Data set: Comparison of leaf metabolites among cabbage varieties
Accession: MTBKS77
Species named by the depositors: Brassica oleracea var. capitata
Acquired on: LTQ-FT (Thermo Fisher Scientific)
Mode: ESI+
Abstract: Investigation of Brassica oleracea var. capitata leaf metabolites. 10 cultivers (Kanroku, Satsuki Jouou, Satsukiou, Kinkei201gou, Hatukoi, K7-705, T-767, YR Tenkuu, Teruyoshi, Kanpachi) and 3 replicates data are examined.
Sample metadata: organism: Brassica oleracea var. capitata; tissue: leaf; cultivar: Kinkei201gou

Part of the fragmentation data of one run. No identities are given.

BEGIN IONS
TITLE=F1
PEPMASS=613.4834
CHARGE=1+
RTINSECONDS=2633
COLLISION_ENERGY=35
241.102 5
257.287 5
327.265 4
335.292 12
337.345 13
347.344 5
355.292 4
397.321 6
448.330 6
451.543 7
475.432 4
489.297 10
491.454 6
501.331 6
503.483 24
515.456 6
517.433 6
520.964 5
521.569 56
529.483 8
531.457 4
539.452 35
543.412 9
557.336 9
559.417 8
571.461 6
577.507 10
595.462 100
END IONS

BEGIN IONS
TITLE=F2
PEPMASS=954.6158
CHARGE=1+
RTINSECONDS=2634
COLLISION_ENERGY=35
333.164 6
389.070 4
407.300 8
438.247 9
480.025 5
497.482 4
503.560 6
521.433 11
529.421 4
539.294 6
559.868 2
595.575 5
613.406 100
625.418 4
659.123 6
660.454 5
675.242 3
697.189 6
757.199 3
807.422 3
808.319 6
842.518 3
872.685 9
873.393 16
881.091 8
930.617 8
935.779 3
936.797 5
END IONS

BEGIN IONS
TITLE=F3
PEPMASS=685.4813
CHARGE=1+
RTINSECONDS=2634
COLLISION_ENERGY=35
251.143 10
259.160 6
260.867 14
326.029 10
335.227 9
383.206 9
403.358 19
405.057 16
415.300 7
429.283 16
446.056 14
485.380 13
533.453 6
571.967 13
573.602 58
585.534 21
587.179 100
593.066 23
601.427 13
602.087 20
605.714 49
611.329 6
621.550 14
626.421 23
627.640 26
638.604 27
653.105 44
657.389 29
END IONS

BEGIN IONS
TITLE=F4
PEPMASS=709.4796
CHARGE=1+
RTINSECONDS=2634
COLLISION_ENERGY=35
298.987 2
499.494 3
579.431 3
596.753 19
597.634 100
611.466 7
614.860 2
691.233 5
END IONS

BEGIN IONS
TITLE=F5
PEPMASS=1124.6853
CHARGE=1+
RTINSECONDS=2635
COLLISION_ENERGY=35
863.563 3
864.636 3
994.596 5
995.662 6
1037.619 2
1038.638 5
1065.665 77
1066.658 100
1095.668 3
1096.709 4
1105.727 17
1106.629 24
END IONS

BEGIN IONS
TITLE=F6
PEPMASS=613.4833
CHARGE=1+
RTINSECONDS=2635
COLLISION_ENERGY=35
259.271 5
279.346 5
313.276 5
333.334 7
335.372 8
337.298 14
355.261 7
383.403 5
419.391 4
429.497 5
433.421 4
457.389 5
475.350 7
477.371 5
489.424 12
503.383 21
515.435 5
517.428 9
521.376 45
529.419 6
531.544 5
539.513 35
543.456 10
557.390 7
559.451 5
577.380 5
585.367 4
595.439 100
END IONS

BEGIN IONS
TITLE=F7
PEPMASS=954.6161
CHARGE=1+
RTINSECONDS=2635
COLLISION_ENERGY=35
303.248 6
317.335 4
333.305 9
433.437 3
447.177 4
485.315 5
503.575 15
512.294 4
521.355 5
543.392 5
553.593 3
569.723 3
584.225 4
595.502 14
611.226 4
613.379 100
648.368 4
685.505 3
774.296 4
791.323 5
807.434 8
830.271 11
830.945 3
836.325 4
840.031 5
842.350 3
872.611 5
933.733 4
END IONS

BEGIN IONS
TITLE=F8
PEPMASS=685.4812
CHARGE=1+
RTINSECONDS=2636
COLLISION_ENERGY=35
243.193 21
331.287 16
383.096 7
406.165 15
406.979 10
426.114 5
429.165 24
471.536 6
473.091 17
505.310 5
523.216 26
524.032 10
573.459 59
587.404 100
605.228 35
626.549 18
627.561 55
630.259 6
643.614 11
667.510 25
END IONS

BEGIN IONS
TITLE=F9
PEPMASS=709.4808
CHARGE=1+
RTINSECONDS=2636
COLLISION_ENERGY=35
315.198 3
317.350 3
596.912 27
597.584 100
611.469 7
691.360 5
END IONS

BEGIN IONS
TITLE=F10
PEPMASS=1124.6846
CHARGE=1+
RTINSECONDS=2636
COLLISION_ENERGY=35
863.467 3
864.527 2
994.602 7
995.548 6
1037.631 3
1038.618 4
1065.622 89
1066.590 100
1095.727 4
1096.576 4
1105.695 21
1106.735 25
END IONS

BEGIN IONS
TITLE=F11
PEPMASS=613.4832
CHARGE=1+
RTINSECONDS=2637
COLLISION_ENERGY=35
199.232 6
317.306 6
323.356 7
333.403 6
335.383 12
337.318 13
341.304 6
355.346 7
373.371 5
387.265 5
401.339 6
415.339 6
451.326 7
475.309 7
477.303 6
487.568 7
489.447 12
491.460 7
501.393 6
503.492 20
515.339 7
521.418 50
529.361 11
539.490 29
543.480 14
557.508 13
577.516 9
595.521 100
END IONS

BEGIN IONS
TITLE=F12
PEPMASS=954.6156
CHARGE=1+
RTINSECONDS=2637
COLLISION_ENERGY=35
369.375 3
423.443 2
435.274 3
487.652 7
491.456 3
521.398 4
529.460 4
531.795 6
539.794 3
574.392 3
595.447 17
611.241 4
613.555 100
659.365 9
676.413 4
720.745 2
721.531 2
722.431 2
739.317 3
757.658 3
774.162 7
791.354 4
807.797 4
824.826 3
872.997 13
896.116 5
936.611 7
END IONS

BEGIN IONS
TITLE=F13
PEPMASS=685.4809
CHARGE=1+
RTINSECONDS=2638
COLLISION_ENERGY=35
238.940 7
286.349 11
314.294 28
320.348 12
335.138 11
347.079 20
404.174 7
406.970 20
415.310 7
429.409 8
473.210 11
517.469 24
573.342 100
587.531 88
591.808 5
594.954 5
605.672 12
610.269 8
611.254 6
621.402 10
625.095 11
639.041 7
653.498 7
654.348 11
657.501 14
666.067 6
667.270 7
END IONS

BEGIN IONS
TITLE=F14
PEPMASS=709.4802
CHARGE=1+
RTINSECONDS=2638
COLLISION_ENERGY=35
273.038 5
317.195 3
329.074 2
352.256 3
353.436 2
480.112 3
500.490 2
503.455 4
510.564 4
541.625 8
568.406 4
579.561 4
582.051 3
592.601 3
595.800 4
597.565 100
611.455 16
615.575 3
638.445 3
662.491 4
691.587 3
END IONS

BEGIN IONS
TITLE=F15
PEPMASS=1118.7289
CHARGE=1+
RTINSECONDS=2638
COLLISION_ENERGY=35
508.450 4
551.613 20
649.619 13
685.124 42
699.472 20
706.460 10
711.908 18
715.252 10
788.862 28
835.779 10
863.225 8
880.523 10
910.407 9
913.258 17
920.196 23
1008.058 16
1013.386 15
1031.513 9
1089.660 11
1091.479 100
1092.101 10
1100.859 12
1101.719 8
END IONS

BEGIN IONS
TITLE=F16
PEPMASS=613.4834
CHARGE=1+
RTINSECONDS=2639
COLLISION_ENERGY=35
213.164 5
243.091 4
261.323 5
327.318 5
333.229 6
335.315 7
337.383 15
369.399 5
379.244 4
409.339 7
433.388 6
435.335 4
475.473 5
489.455 9
491.505 4
501.456 5
503.474 27
515.518 5
517.419 8
521.385 45
529.443 10
531.324 4
539.482 27
543.521 6
557.559 9
567.501 4
577.446 8
595.492 100
END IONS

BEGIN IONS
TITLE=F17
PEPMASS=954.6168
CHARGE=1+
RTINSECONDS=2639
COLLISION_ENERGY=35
331.309 4
332.193 10
334.159 11
335.329 11
355.187 4
388.328 4
433.174 4
475.462 4
477.266 4
497.308 3
503.588 9
535.585 4
543.776 3
551.529 6
595.445 24
613.487 100
618.445 4
675.463 5
714.218 3
757.237 9
774.733 3
807.435 5
808.627 10
809.432 4
824.743 4
829.244 5
830.212 5
873.227 4
END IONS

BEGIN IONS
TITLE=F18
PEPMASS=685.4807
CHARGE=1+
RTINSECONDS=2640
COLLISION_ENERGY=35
237.169 18
317.175 41
333.177 23
342.832 34
347.272 51
369.152 40
373.349 35
407.387 58
421.227 34
489.844 15
523.351 26
560.480 17
573.238 84
586.967 46
587.638 75
591.551 30
605.631 45
625.212 18
626.286 7
627.024 35
653.115 19
657.408 29
667.274 100
END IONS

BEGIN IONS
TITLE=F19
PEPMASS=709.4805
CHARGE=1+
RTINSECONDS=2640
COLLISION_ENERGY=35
235.083 5
281.236 4
283.300 3
301.028 2
352.203 13
353.760 6
359.289 2
375.388 3
429.066 6
433.300 3
471.462 3
523.427 5
526.436 3
537.730 11
541.295 3
596.522 16
597.471 100
611.371 29
620.600 7
624.385 4
634.951 4
638.643 3
673.740 3
691.710 9
END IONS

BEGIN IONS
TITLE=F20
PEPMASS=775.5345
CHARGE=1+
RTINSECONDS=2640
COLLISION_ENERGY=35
335.363 4
349.282 5
369.366 4
405.048 6
423.009 4
443.216 7
461.285 8
479.311 4
503.542 6
543.852 4
553.676 12
559.787 5
567.543 4
573.532 4
595.454 5
611.540 8
613.516 100
627.869 4
637.520 7
661.628 4
663.485 23
697.474 5
702.019 28
703.702 18
721.403 12
739.078 10
739.744 9
757.334 48
END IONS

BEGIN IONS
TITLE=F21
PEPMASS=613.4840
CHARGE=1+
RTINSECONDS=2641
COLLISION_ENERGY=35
241.300 6
255.308 5
299.336 5
317.285 6
333.248 5
335.382 14
337.375 8
341.346 6
369.250 6
379.340 5
383.346 4
393.254 5
451.431 5
461.332 5
463.362 5
475.363 7
489.428 10
501.440 7
503.498 24
515.423 5
517.441 6
521.521 48
529.430 6
539.356 28
543.532 8
557.424 9
577.605 10
595.533 100
END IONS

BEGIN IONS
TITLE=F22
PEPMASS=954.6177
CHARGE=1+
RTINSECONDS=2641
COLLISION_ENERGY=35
333.410 4
335.248 4
339.364 2
362.923 3
407.365 2
429.138 3
437.166 3
475.255 2
478.923 3
497.218 6
515.613 2
523.496 2
557.712 3
595.332 11
613.487 100
659.111 6
697.349 5
698.791 2
731.018 3
775.092 2
784.414 3
791.266 8
823.785 7
829.227 4
829.849 4
872.753 29
935.158 2
936.331 4
END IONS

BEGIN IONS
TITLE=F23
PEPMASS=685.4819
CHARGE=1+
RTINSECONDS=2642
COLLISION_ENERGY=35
247.071 14
274.135 16
275.184 44
279.186 71
291.342 18
313.338 9
331.147 7
334.292 14
348.988 18
405.345 27
473.056 56
474.317 10
513.344 40
541.069 39
573.286 63
578.128 29
582.579 26
587.437 100
589.330 21
591.593 40
610.358 12
611.006 29
615.111 27
625.304 35
641.301 32
653.284 24
666.993 16
671.718 36
END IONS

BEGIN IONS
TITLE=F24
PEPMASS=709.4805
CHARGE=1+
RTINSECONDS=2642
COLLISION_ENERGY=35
319.236 2
499.755 3
561.794 3
579.474 4
596.821 16
597.587 100
610.906 2
611.601 5
614.813 2
620.282 3
629.524 3
638.476 4
673.256 3
690.963 2
END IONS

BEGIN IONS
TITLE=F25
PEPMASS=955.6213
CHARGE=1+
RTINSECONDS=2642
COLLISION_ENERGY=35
335.301 44
338.136 9
356.034 13
376.378 5
393.356 5
458.555 12
469.301 9
469.939 35
527.553 7
548.136 11
570.436 10
571.588 14
593.735 15
613.417 16
614.572 100
633.131 15
698.486 9
699.251 7
727.411 13
773.662 26
792.749 20
793.584 52
809.720 46
810.513 8
831.507 5
873.355 12
937.398 35
END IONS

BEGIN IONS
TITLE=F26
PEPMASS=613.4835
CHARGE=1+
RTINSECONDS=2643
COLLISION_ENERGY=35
261.295 6
333.341 5
335.295 11
337.318 10
341.295 6
365.272 4
383.351 6
397.465 5
433.478 5
451.340 5
465.562 5
475.374 7
489.276 13
491.519 5
501.378 7
503.408 26
515.454 5
517.335 5
521.428 38
529.338 13
531.444 4
539.440 30
543.406 9
555.456 4
557.383 10
571.394 5
577.510 6
595.423 100
END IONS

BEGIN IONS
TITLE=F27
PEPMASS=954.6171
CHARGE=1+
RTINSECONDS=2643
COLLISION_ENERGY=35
333.188 7
335.350 15
337.252 2
378.421 3
405.195 3
443.228 7
447.233 3
473.522 2
485.175 7
494.387 2
496.791 2
503.446 6
524.931 2
539.595 9
541.518 3
552.443 4
573.151 4
595.482 10
613.456 100
629.506 3
710.171 4
739.409 6
757.362 15
825.519 4
830.431 6
841.709 2
872.349 6
873.050 11
END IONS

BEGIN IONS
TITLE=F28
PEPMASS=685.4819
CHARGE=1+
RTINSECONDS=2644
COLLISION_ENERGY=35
222.912 17
317.336 25
319.348 15
333.100 27
373.282 40
403.669 13
416.108 11
426.367 17
431.258 4
562.397 36
563.171 24
573.460 99
575.734 31
585.295 32
587.438 100
605.772 50
624.432 25
625.466 18
626.361 61
641.728 29
653.383 14
666.204 10
END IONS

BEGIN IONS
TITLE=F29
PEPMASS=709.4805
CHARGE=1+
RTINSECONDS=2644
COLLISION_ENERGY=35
211.191 3
256.969 3
357.423 2
367.237 3
463.308 3
467.370 2
478.509 4
500.392 3
574.653 3
575.476 3
578.376 4
579.673 7
596.587 13
597.489 100
611.562 15
620.667 6
663.836 2
691.383 3
END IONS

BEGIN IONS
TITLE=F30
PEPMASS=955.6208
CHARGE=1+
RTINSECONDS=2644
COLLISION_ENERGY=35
479.301 37
608.730 37
614.610 91
659.412 18
661.965 55
667.635 11
677.292 27
757.882 12
775.247 100
796.112 28
797.405 60
826.173 9
831.823 98
843.645 54
873.661 39
874.473 50
891.409 68
919.587 13
END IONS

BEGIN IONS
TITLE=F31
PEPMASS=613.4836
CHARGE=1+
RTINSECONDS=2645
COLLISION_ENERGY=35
241.277 5
261.276 5
299.302 5
333.363 7
335.371 9
337.302 10
341.301 5
349.402 5
355.398 5
369.323 5
383.345 5
389.243 4
397.290 4
475.421 6
485.433 4
489.420 15
501.425 6
503.480 24
515.448 6
517.431 6
521.479 48
529.371 8
531.429 5
539.422 22
543.364 10
557.519 6
577.395 5
595.506 100
END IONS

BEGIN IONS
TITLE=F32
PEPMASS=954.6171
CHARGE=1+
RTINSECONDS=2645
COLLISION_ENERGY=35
289.151 3
335.090 7
413.381 5
417.175 3
451.691 6
497.305 2
511.528 2
521.616 9
551.411 5
595.629 22
613.491 100
659.348 6
739.117 2
757.642 3
765.751 3
790.272 2
806.572 2
808.349 11
828.949 6
830.443 3
840.749 4
872.736 9
873.453 3
881.278 3
931.553 7
936.297 9
END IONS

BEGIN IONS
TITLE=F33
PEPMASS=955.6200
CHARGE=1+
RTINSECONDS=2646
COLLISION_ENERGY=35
309.068 22
396.951 12
401.424 29
457.113 17
476.043 14
497.015 10
512.449 61
595.799 36
596.738 9
613.484 57
614.260 100
614.903 62
658.906 42
660.327 50
721.576 18
731.171 36
733.155 26
758.550 66
809.090 51
833.864 34
861.680 19
937.724 8
938.804 17
END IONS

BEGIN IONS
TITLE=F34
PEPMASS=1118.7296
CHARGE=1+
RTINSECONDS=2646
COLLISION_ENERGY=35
459.361 67
463.378 100
572.758 19
588.774 31
699.253 42
700.429 53
722.210 47
761.852 56
782.703 32
849.169 44
893.576 38
944.243 19
948.494 44
962.699 12
985.490 19
1008.789 28
1031.309 15
1074.823 34
1090.639 32
1100.870 47
END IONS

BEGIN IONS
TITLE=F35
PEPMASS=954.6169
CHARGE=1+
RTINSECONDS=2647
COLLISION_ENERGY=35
337.119 2
347.415 4
463.429 2
485.404 7
487.270 3
497.311 4
503.387 5
521.552 5
595.660 8
613.576 100
647.892 3
757.554 4
807.444 5
829.180 7
830.618 2
872.615 8
873.296 14
935.739 4
END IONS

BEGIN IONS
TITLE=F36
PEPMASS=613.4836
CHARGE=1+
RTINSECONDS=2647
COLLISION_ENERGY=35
199.232 4
259.132 4
261.261 4
317.309 5
333.252 6
335.348 14
337.338 10
339.282 4
355.247 5
383.298 5
447.347 5
448.340 5
451.346 6
461.273 4
485.544 4
489.462 7
503.426 27
511.342 4
515.521 5
517.548 5
521.474 40
529.388 8
531.357 5
539.485 25
543.370 6
557.434 7
577.660 5
595.498 100
END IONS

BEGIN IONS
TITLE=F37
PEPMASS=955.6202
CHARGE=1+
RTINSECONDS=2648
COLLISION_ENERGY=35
315.321 67
496.749 18
539.458 44
611.769 11
613.105 61
614.641 100
625.801 15
677.326 10
681.539 43
707.561 39
714.398 15
758.715 13
792.386 11
830.375 38
831.048 27
873.962 37
909.875 41
919.954 23
937.381 45
END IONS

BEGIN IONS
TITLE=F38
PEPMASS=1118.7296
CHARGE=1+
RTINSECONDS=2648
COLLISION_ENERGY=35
491.525 100
540.004 11
602.075 42
650.861 35
652.659 41
750.425 46
751.490 21
773.880 24
816.441 17
877.391 14
888.716 50
890.648 20
932.481 36
948.504 23
956.796 41
958.655 37
979.175 81
990.984 45
1008.648 75
1031.325 12
1061.769 37
1075.944 30
1091.337 57
1092.124 23
END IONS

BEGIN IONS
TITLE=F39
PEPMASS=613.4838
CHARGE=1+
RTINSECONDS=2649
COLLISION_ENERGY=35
227.289 5
261.329 5
313.328 5
333.268 5
335.341 10
337.379 13
351.397 5
355.370 8
415.294 5
431.467 4
433.432 5
461.461 5
475.399 6
477.534 4
489.375 13
497.394 5
503.411 27
515.417 9
517.482 10
521.528 46
529.305 6
531.436 6
539.430 37
543.384 12
557.342 7
571.401 6
577.560 12
595.543 100
END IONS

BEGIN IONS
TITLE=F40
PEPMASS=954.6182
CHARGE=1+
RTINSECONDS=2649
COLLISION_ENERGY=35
333.148 12
335.241 7
337.346 3
370.303 5
387.257 4
462.537 4
479.095 3
513.557 4
525.435 3
529.400 5
539.268 6
539.953 4
591.177 4
595.468 14
612.788 3
613.448 100
643.251 5
659.217 7
674.638 4
739.586 5
757.379 12
792.015 3
829.130 3
830.557 5
872.320 8
873.179 18
922.009 3
937.733 5
END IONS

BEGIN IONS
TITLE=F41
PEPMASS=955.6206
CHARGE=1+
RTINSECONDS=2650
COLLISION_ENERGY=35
313.359 24
338.723 16
342.335 35
351.946 15
381.384 72
407.133 34
461.986 46
497.695 24
573.334 31
577.494 21
583.412 28
614.130 73
659.574 31
676.371 36
677.767 23
793.929 52
826.711 66
843.397 63
874.031 26
887.146 32
919.505 86
937.340 100
938.245 15
END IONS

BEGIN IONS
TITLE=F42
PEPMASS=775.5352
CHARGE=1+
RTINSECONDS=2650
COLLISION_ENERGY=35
385.444 3
405.377 9
425.421 3
463.494 3
469.550 5
479.495 4
497.604 5
503.306 3
521.477 5
554.037 9
564.244 5
595.360 4
602.039 3
611.536 3
613.467 100
639.422 4
645.382 15
648.068 4
663.524 13
679.350 4
697.404 12
702.147 4
703.455 7
710.834 4
721.465 8
739.501 21
757.173 42
757.897 3
END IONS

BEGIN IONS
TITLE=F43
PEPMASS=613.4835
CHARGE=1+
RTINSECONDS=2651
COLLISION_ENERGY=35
241.127 5
259.283 4
277.349 5
307.290 5
317.325 4
323.274 7
327.265 5
333.295 6
335.385 11
337.213 7
355.403 4
447.272 4
475.367 6
487.315 6
489.457 13
491.588 5
503.334 18
517.342 7
521.423 50
525.352 4
529.470 6
531.446 6
539.369 26
543.470 7
557.359 5
559.670 6
577.449 11
595.527 100
END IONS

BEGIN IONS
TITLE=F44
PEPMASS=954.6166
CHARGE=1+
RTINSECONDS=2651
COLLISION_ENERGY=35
335.288 9
338.418 3
370.098 3
425.490 2
429.341 4
491.436 6
496.934 3
497.650 3
503.662 6
529.469 2
547.510 4
550.983 3
557.324 2
573.582 3
595.510 23
613.463 100
633.526 2
659.349 3
698.367 2
757.163 5
775.455 4
807.418 10
823.893 2
829.396 7
830.501 2
872.149 3
872.910 8
937.754 4
END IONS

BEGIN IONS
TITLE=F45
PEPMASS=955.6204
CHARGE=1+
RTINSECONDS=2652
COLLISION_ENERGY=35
335.265 6
336.341 20
420.417 11
578.955 29
596.799 21
613.510 12
614.664 28
658.972 14
659.824 18
713.601 6
792.845 100
807.539 31
826.384 26
832.377 32
873.893 67
918.895 3
923.586 6
937.629 4
END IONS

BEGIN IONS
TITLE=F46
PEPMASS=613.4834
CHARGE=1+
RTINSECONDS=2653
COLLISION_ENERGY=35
199.247 4
255.301 4
283.287 4
335.355 13
337.309 6
349.403 6
351.253 5
355.321 6
367.287 4
373.413 4
437.298 4
447.281 5
449.456 4
465.340 5
475.404 6
489.323 11
493.415 4
503.457 24
505.447 5
515.479 4
517.504 7
521.404 50
529.359 7
538.908 5
539.536 21
557.388 7
577.404 7
595.458 100
END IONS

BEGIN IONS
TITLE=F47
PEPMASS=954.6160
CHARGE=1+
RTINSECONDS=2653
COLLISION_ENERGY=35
335.242 9
365.908 3
461.122 3
471.375 2
485.141 5
517.486 3
521.548 4
529.546 2
531.408 4
539.433 2
571.388 5
595.451 13
613.430 100
614.056 3
636.800 2
659.322 3
660.712 3
697.527 4
703.982 3
722.403 3
738.939 4
774.982 4
791.423 4
807.269 3
829.550 6
872.797 10
873.458 4
935.904 3
END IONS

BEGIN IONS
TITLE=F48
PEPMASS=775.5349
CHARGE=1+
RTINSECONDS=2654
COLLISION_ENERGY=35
385.120 7
402.429 3
405.269 7
443.463 3
461.465 5
497.331 4
527.305 3
553.720 5
555.488 2
595.360 4
611.516 8
613.386 100
614.232 8
627.348 5
645.204 5
655.826 5
663.392 11
677.719 6
679.399 3
697.389 8
702.088 10
703.479 3
711.765 2
721.099 5
721.856 5
739.375 14
740.055 5
757.371 36
END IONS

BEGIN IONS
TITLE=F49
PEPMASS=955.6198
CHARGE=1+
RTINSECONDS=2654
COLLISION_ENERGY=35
331.395 22
335.390 35
353.136 20
356.703 13
405.423 14
488.531 21
497.777 19
522.972 8
575.478 10
613.477 79
614.607 100
617.468 12
637.391 53
645.580 12
677.283 9
768.216 22
793.347 6
839.018 89
843.898 34
874.063 79
909.889 11
911.527 6
922.885 30
924.463 13
927.298 12
END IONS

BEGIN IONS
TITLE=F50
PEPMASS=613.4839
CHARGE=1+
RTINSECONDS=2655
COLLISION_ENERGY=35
241.219 5
297.190 5
317.339 4
327.246 4
333.275 5
335.288 9
337.318 12
355.381 5
397.332 4
411.432 4
448.396 4
451.407 6
461.332 4
475.473 6
489.386 11
491.350 6
503.469 21
517.492 9
521.503 46
529.345 7
539.506 29
543.543 8
557.451 11
559.455 5
567.435 5
571.503 5
577.501 5
595.517 100
END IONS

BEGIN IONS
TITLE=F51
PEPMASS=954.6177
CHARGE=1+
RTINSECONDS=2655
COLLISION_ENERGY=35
335.389 6
355.849 4
389.228 6
489.592 4
491.542 5
503.373 3
539.288 7
541.821 7
551.647 4
567.388 4
595.362 14
613.505 100
620.141 3
659.162 5
688.281 4
697.341 9
757.493 7
791.762 5
792.522 3
807.130 3
829.280 5
830.170 2
872.212 8
872.897 5
873.635 13
908.338 3
919.251 2
925.791 4
END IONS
